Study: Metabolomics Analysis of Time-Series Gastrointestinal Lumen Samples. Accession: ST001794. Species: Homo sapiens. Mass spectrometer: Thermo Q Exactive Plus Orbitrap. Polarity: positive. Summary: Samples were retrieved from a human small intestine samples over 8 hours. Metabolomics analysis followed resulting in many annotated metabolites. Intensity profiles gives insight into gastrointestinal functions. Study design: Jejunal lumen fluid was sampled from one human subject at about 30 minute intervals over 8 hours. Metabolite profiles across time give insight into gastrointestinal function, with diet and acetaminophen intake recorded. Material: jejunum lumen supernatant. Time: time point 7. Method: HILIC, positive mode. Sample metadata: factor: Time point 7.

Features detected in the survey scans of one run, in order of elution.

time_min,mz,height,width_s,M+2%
8.55,116.1073,1.4e6,15,-
8.55,322.2134,4.7e5,3,-
8.55,268.1276,4.4e5,2,-
8.55,381.0804,3.1e5,8,-
8.55,300.1564,2.6e5,8,-
8.55,325.1138,2.5e5,5,-
8.55,269.1142,2.2e5,2,-
8.56,360.1510,1.7e6,3,-
8.56,61.0400,2.0e5,25,-
8.58,118.0654,2.3e6,10,-
8.58,233.1133,1.2e6,4,-
8.58,345.1778,7.1e5,3,-
8.58,367.1607,3.1e5,6,-
8.58,303.1194,3.1e5,3,-
8.58,262.1407,2.2e5,4,-
8.58,362.1931,2.2e5,3,-
8.58,115.1233,1.1e6,5,-
8.58,333.1778,3.8e5,3,-
8.58,338.1354,2.7e5,3,-
8.58,316.1512,1.9e5,3,-
8.59,72.0811,1.3e6,3,-
8.59,263.0746,2.5e5,6,-
8.59,548.2578,2.2e5,3,-
8.59,367.6999,1.9e5,5,-
8.60,245.1139,1.8e6,3,-
8.60,214.1023,1.1e6,81,-
8.60,310.1404,3.7e5,3,-
8.61,102.1280,1.5e6,9,-
8.61,114.0916,7.7e5,5,-
8.61,191.1031,5.7e5,3,-
8.61,391.2378,3.2e5,4,-
8.61,404.2150,3.0e5,3,-
8.61,338.1148,2.3e5,4,-
8.61,426.1969,2.0e5,3,-
8.62,362.1566,3.7e5,3,-
8.62,405.1989,2.0e5,5,-
8.62,75.1001,1.4e6,3,-
8.62,83.0605,7.2e5,6,-
8.62,360.1877,5.2e5,4,-
8.62,306.1668,2.6e5,4,-
8.63,122.0967,8.2e5,4,-
8.63,287.2449,5.7e5,3,-
8.63,214.1449,5.0e5,6,-
8.64,431.3853,2.8e5,31,-
8.64,444.2462,2.6e5,5,-
8.64,326.1834,2.0e5,5,-
8.65,379.1220,2.3e5,4,-
8.65,390.1997,2.1e5,4,-
8.66,367.1221,9.2e5,4,-
8.66,114.0917,7.9e5,16,-
8.66,588.2892,6.4e5,2,-
8.66,466.2284,4.8e5,6,-
8.66,341.1830,3.1e5,11,-
8.66,610.2715,2.4e5,2,-
8.66,188.0358,3.3e5,5,-
8.66,494.8128,2.3e5,21,-
8.67,390.1869,3.4e5,3,-
8.67,205.1187,3.2e5,3,-
8.67,264.1196,2.8e5,3,-
8.67,334.1617,2.5e5,6,-
8.68,166.0537,2.0e6,4,4
8.68,287.1182,3.3e5,5,-
8.68,174.1039,3.1e5,4,-
8.68,173.0925,3.1e5,7,-
8.68,375.1885,2.9e5,3,-
8.68,474.2206,2.7e5,3,-
8.68,74.1080,2.2e5,4,-
8.68,145.1452,1.9e5,3,-
8.69,115.1233,1.0e6,5,-
8.69,247.0585,2.3e5,3,-
8.70,135.0815,1.8e6,1,-
8.70,232.1299,1.0e6,3,-
8.70,154.1343,7.6e5,3,-
8.70,83.0606,7.4e5,3,-
8.70,367.1508,7.2e5,3,-
8.71,102.1280,1.5e6,8,-
8.71,104.1072,8.3e5,3,-
8.71,64.5262,8.2e5,3,-
8.71,622.2099,6.1e5,4,-
8.71,515.2139,6.1e5,2,-
8.71,64.5273,5.1e5,3,-
8.71,296.0669,4.9e5,3,-
8.71,389.1327,3.8e5,3,-
8.71,537.1958,3.3e5,2,-
8.71,314.0854,2.8e5,2,-
8.71,292.1036,2.3e5,3,-
8.71,125.0002,2.2e5,2,-
8.71,315.1283,1.9e5,2,-
8.72,151.1019,1.8e6,3,-
8.72,134.0753,1.3e6,3,-
8.72,89.0760,8.8e5,3,-
8.72,101.0712,3.1e5,3,-
8.72,254.1119,3.0e5,3,-
8.72,87.0635,3.0e5,4,-
8.72,173.0840,2.8e5,3,-
8.72,151.0482,2.7e5,3,-
8.72,320.1598,2.5e5,3,-
8.72,268.1401,2.2e5,3,-
8.73,88.0698,7.6e5,4,-
8.73,226.1195,2.6e5,10,-
8.73,106.1026,2.4e5,3,-
8.73,148.0739,2.1e5,3,-
8.73,412.1816,3.4e5,4,-
8.73,150.0764,3.2e5,4,-
8.73,225.0854,2.5e5,4,-
8.73,303.1462,2.4e5,4,-
8.73,191.0408,2.2e5,6,-
8.74,214.1503,4.6e5,3,-
8.74,196.0722,1.9e5,3,-
8.75,77.0388,1.6e6,28,-
8.75,331.2349,2.2e5,5,-
8.75,474.1642,1.9e5,2,-
8.76,302.2449,2.8e5,3,-
8.77,118.0865,2.3e6,31,-
8.77,72.0811,1.6e6,2,-
8.77,323.0959,5.6e5,5,-
8.77,381.1757,3.2e5,4,-
8.77,346.1619,2.7e5,4,-
8.77,359.1935,2.0e5,4,-
8.77,318.1070,1.9e5,2,-
8.77,296.1249,3.3e5,3,-
8.77,405.1992,2.1e5,4,-
8.77,368.1437,2.0e5,4,-
8.77,449.1277,1.9e5,3,-
8.78,366.2146,1.5e6,5,-
8.78,252.0962,1.4e6,3,-
8.78,353.1065,8.9e5,3,-
8.78,266.1243,8.9e5,11,-
8.78,83.0606,7.4e5,8,-
8.78,227.1031,4.9e5,8,-
8.78,182.0929,2.8e5,3,-
8.78,264.1197,2.5e5,3,-
8.78,266.1119,2.4e5,10,-
8.79,106.0502,2.4e6,3,-
8.79,230.1143,1.4e6,5,-
8.79,63.0635,5.8e5,3,-
8.79,245.1139,4.0e5,5,-
8.79,409.2455,2.9e5,3,-
8.79,91.0584,2.4e5,3,-
8.79,594.2136,2.3e5,3,-
8.79,88.0396,2.0e5,3,-
8.79,398.2046,2.0e5,10,-
8.80,385.2568,8.5e5,7,-
8.80,448.1674,4.7e5,3,-
8.80,306.1669,2.7e5,4,-
8.80,707.2231,2.2e5,8,-
8.80,262.1044,2.1e5,3,-
8.80,382.1705,2.1e5,4,-
8.81,115.1233,1.0e6,23,-
8.81,191.1031,8.1e5,3,-
8.81,357.2505,7.8e5,9,-
8.81,451.1862,6.6e5,3,-
8.81,453.2017,4.4e5,3,-
8.81,258.1457,4.1e5,3,-
8.81,383.0960,3.5e5,4,-
8.81,450.1830,2.9e5,3,-
8.81,262.1406,2.1e5,3,-
8.81,342.1404,1.9e5,7,-
8.81,388.1824,1.8e6,5,-
8.81,322.1882,1.7e6,7,-
8.81,390.1982,1.4e6,4,-
8.81,183.0868,1.2e6,4,-
8.81,60.0447,7.0e5,56,-
8.81,709.2389,4.8e5,4,-
8.81,409.1725,3.7e5,3,-
8.81,375.1884,3.7e5,3,-
8.81,711.2543,3.3e5,3,-
8.81,397.1707,3.2e5,6,-
8.81,362.1667,3.1e5,3,-
8.81,129.0550,2.4e5,4,-
8.81,165.0763,1.9e5,4,-
8.83,348.1777,2.6e5,3,-
8.84,133.0611,1.1e6,1,-
8.84,293.0851,5.1e5,6,-
8.84,361.1727,2.0e5,4,-
8.84,325.1138,3.0e5,7,-
8.84,390.1383,2.0e5,3,-
8.85,102.1280,1.4e6,6,-
8.85,214.1473,6.3e5,10,-
8.85,214.0295,3.9e5,2,-
8.85,275.1261,2.8e5,4,-
8.85,467.2238,2.0e5,2,-
8.86,297.1177,8.1e5,3,-
8.86,381.0803,5.2e5,9,-
8.86,275.1354,3.1e5,3,-
8.86,367.1117,3.1e5,4,-
8.86,475.1782,3.1e5,4,-
8.86,217.1551,2.5e5,3,-
8.86,177.0253,1.9e5,5,-
8.87,136.0800,1.4e6,4,-
8.87,158.0620,5.4e5,4,-
8.87,303.1673,2.5e5,3,-
8.87,88.0696,2.4e5,1,-
8.88,155.0431,1.5e6,4,-
8.88,319.1410,1.3e6,4,-
8.88,87.0634,9.2e5,1,-
8.88,290.1355,6.0e5,3,-
8.88,495.2106,4.0e5,2,-
8.88,442.2784,3.8e5,5,-
8.88,340.1989,3.2e5,3,-
8.88,87.0555,3.0e5,4,-
8.88,331.2349,2.6e5,4,-
8.88,377.0704,2.6e5,4,-
8.88,453.2466,2.0e5,7,-
8.88,347.1933,2.0e5,2,-
8.88,346.1619,2.1e6,3,-
8.88,361.1993,2.0e6,3,-
8.88,133.0690,1.9e6,3,8
8.88,135.0816,1.2e6,3,7
8.88,294.1822,1.0e6,3,-
8.88,200.1036,9.3e5,3,-
8.88,162.0765,8.5e5,9,-
8.88,152.0830,6.7e5,3,-
8.88,180.0872,6.7e5,12,-
8.88,105.0741,5.6e5,3,-
8.88,150.0735,5.4e5,3,-
8.88,493.1968,5.0e5,3,-
8.88,86.0572,5.0e5,3,-
8.88,312.1175,3.7e5,3,-
8.88,89.0760,3.5e5,3,-
8.88,734.4111,3.5e5,3,-
8.88,355.1600,3.4e5,3,-
8.88,107.0866,2.5e5,3,-
8.88,333.1779,2.5e5,6,-
8.88,391.1993,2.4e5,3,-
8.89,84.0446,1.0e6,3,-
8.89,214.0343,6.1e5,6,-
8.89,240.0963,5.7e5,3,-
8.89,214.1441,4.1e5,2,-
8.89,102.0552,3.2e5,3,-
8.89,173.0617,2.9e5,3,-
8.89,304.1512,2.6e5,4,-
8.89,490.1782,2.1e5,3,-
8.90,139.1234,2.1e6,8,-
8.90,333.1929,3.4e5,3,-
8.91,118.0654,2.2e6,3,-
8.91,414.2722,2.1e6,3,-
8.91,124.0397,1.5e6,2,-
8.91,102.1280,1.4e6,4,-
8.91,326.1832,7.9e5,5,-
8.91,319.0645,3.8e5,9,-
8.91,345.2254,2.7e5,4,-
8.91,405.1992,2.3e5,4,-
8.91,540.2287,2.2e5,3,-
8.91,518.2468,2.1e5,3,-
8.92,72.0810,1.7e6,4,-
8.92,83.0606,7.5e5,8,-
8.92,353.1441,1.9e5,4,-
8.92,219.0981,1.9e6,3,-
8.92,201.0875,1.3e6,5,-
8.92,241.0800,7.8e5,4,-
8.93,456.2940,8.8e5,4,-
8.93,74.1081,2.2e5,4,-
8.94,102.1280,1.3e6,2,-
8.94,335.0957,7.6e5,5,-
8.95,159.0768,2.4e6,3,-
8.95,177.0874,2.2e6,3,-
8.95,260.1251,6.0e5,3,-
8.95,221.1139,5.3e5,3,-
8.95,243.0961,2.8e5,3,-
8.95,343.1734,2.3e5,5,-
8.95,202.0694,1.9e5,4,-
8.96,199.0694,1.8e6,2,-
8.96,269.1617,8.8e5,4,-
8.96,214.1448,5.0e5,3,-
8.96,77.0388,1.6e6,40,-
8.96,383.1171,4.7e5,2,-
8.96,205.0686,2.4e5,3,-
8.96,301.1514,2.3e5,4,-
8.96,368.1549,1.9e5,2,-
8.97,188.1762,1.5e6,3,-
8.97,230.1143,7.2e5,3,-
8.97,379.0856,7.2e5,3,-
8.97,214.0333,6.4e5,9,-
8.97,238.0456,3.1e5,3,-
8.98,216.0637,1.1e6,3,-
8.98,374.1304,3.6e5,4,-
8.98,383.0961,3.0e5,4,-
8.98,345.1403,2.6e5,4,-
8.98,374.1567,1.9e5,3,-
8.99,390.1981,1.0e6,4,-
8.99,183.0868,9.6e5,3,-
8.99,362.1667,6.3e5,3,-
8.99,570.2130,4.2e5,2,-
8.99,711.2546,3.7e5,3,-
8.99,709.2388,2.1e5,5,-
8.99,187.0718,2.5e5,3,-
9.00,116.1073,1.0e6,85,-
9.00,229.1302,6.8e5,4,-
9.00,333.1931,4.6e5,4,-
9.01,214.1092,2.8e5,75,-
9.01,151.0969,2.1e5,58,-
9.01,626.2095,2.0e5,3,-
9.02,268.1399,1.6e6,3,-
9.02,248.1246,2.3e5,3,-
9.03,118.0654,2.3e6,8,-
9.03,214.1492,6.0e5,4,-
9.04,102.1280,1.4e6,6,-
9.04,293.0852,8.4e5,4,-
9.04,314.1088,2.3e5,25,-
9.04,414.1632,1.9e5,3,-
9.04,245.1617,1.9e5,4,-
9.07,118.0655,2.3e6,2,-
9.07,313.1137,3.7e5,10,-
9.07,349.1116,3.3e5,3,-
9.07,345.2254,2.4e5,4,-
9.07,372.1885,2.4e5,3,-
9.07,394.1709,2.4e5,4,-
9.07,88.0760,2.4e6,2,-
9.07,118.0867,1.8e6,4,-
9.07,371.2412,5.2e5,6,-
9.08,237.0911,3.4e5,3,-
9.09,485.3096,2.2e5,4,-
9.09,607.3212,2.1e5,3,-
9.09,381.1391,2.0e5,3,-
9.10,162.0765,1.3e6,4,-
9.10,122.0967,8.8e5,27,-
9.10,202.0693,3.7e5,4,-
9.10,409.2207,2.2e5,7,-
9.10,74.1083,1.9e5,9,-
9.11,72.0810,1.8e6,5,-
9.11,180.0872,1.0e6,4,-
9.11,214.1460,6.1e5,5,-
9.11,287.1357,4.2e5,3,-
9.11,321.0801,2.4e5,8,-
9.11,74.0991,2.0e5,8,-
9.11,275.1359,4.1e5,3,-
9.11,297.1178,4.0e5,3,-
9.11,488.2475,2.4e5,2,-
9.11,510.2298,2.2e5,2,-
9.11,334.1618,2.0e5,4,-
9.11,586.3571,2.0e5,4,-
9.12,283.1023,2.2e5,3,-
9.12,461.2369,2.0e5,3,-
9.13,353.1065,2.1e6,9,-
9.13,214.0340,6.4e5,3,-
9.13,133.0611,3.7e5,3,-
9.13,302.1720,3.5e5,3,-
9.13,569.3241,2.7e5,3,-
9.13,376.1826,2.5e5,11,-
9.14,118.0654,2.3e6,4,-
9.14,356.1938,3.1e5,2,-
9.14,249.1087,2.9e5,3,-
9.14,375.2361,2.8e5,3,-
9.15,75.1000,1.1e6,5,-
9.15,446.1531,2.1e5,3,-
9.15,177.0874,5.6e5,3,-
9.15,214.0297,4.4e5,1,-
9.16,362.1667,7.2e5,6,-
9.16,343.2351,4.1e5,5,-
9.16,288.2289,3.0e5,3,-
9.16,383.0961,2.6e5,6,-
9.17,111.0920,2.2e6,4,-
9.17,183.0868,1.7e6,5,-
9.17,352.1988,2.0e5,11,-
9.18,248.1248,1.6e6,3,-
9.18,102.1280,1.4e6,8,-
9.18,218.1141,7.5e5,3,-
9.18,129.0550,3.7e5,4,-
9.18,397.2202,2.0e5,3,-
9.18,291.0695,6.5e5,3,-
9.18,317.2193,6.4e5,4,-
9.18,345.1401,3.7e5,5,-
9.18,165.0763,3.1e5,5,-
9.18,711.2547,2.7e5,5,-
9.18,286.1140,2.4e5,3,-
9.18,147.0656,2.0e5,4,-
9.19,306.1602,2.3e5,3,-
9.20,139.1234,1.8e6,14,-
9.20,86.0966,4.1e5,4,-
9.20,103.1232,1.9e5,3,-
9.21,75.1002,9.9e5,3,-
9.22,115.1233,7.8e5,3,-
9.22,494.8130,2.6e5,21,-
9.22,214.0287,2.5e5,4,-
9.23,206.1526,1.3e6,5,-
9.23,226.0804,7.0e5,3,-
9.23,444.2826,2.4e5,4,-
9.24,204.0986,2.3e6,3,-
9.24,319.1621,3.9e5,3,-
9.24,186.0880,2.8e5,3,-
9.24,347.2300,1.9e5,4,-
9.25,361.2456,1.5e6,4,-
9.25,122.0967,8.8e5,10,-
9.25,249.1088,8.3e5,3,-
9.25,205.0827,6.4e5,7,-
9.25,231.0990,3.4e5,3,-
9.25,278.1543,3.2e5,3,-
9.25,229.0805,2.1e5,4,-
9.26,207.0982,9.9e5,4,-
9.26,455.2261,7.4e5,3,-
9.26,115.1233,7.3e5,16,-
9.26,214.1493,6.2e5,17,-
9.26,95.0494,5.7e5,15,-
9.26,388.2567,3.0e5,3,-
9.26,499.3000,3.0e5,4,-
9.26,372.1888,2.1e5,6,-
9.26,331.1624,1.9e5,6,-
9.26,142.0042,1.9e5,28,-
9.26,344.1574,8.5e5,3,-
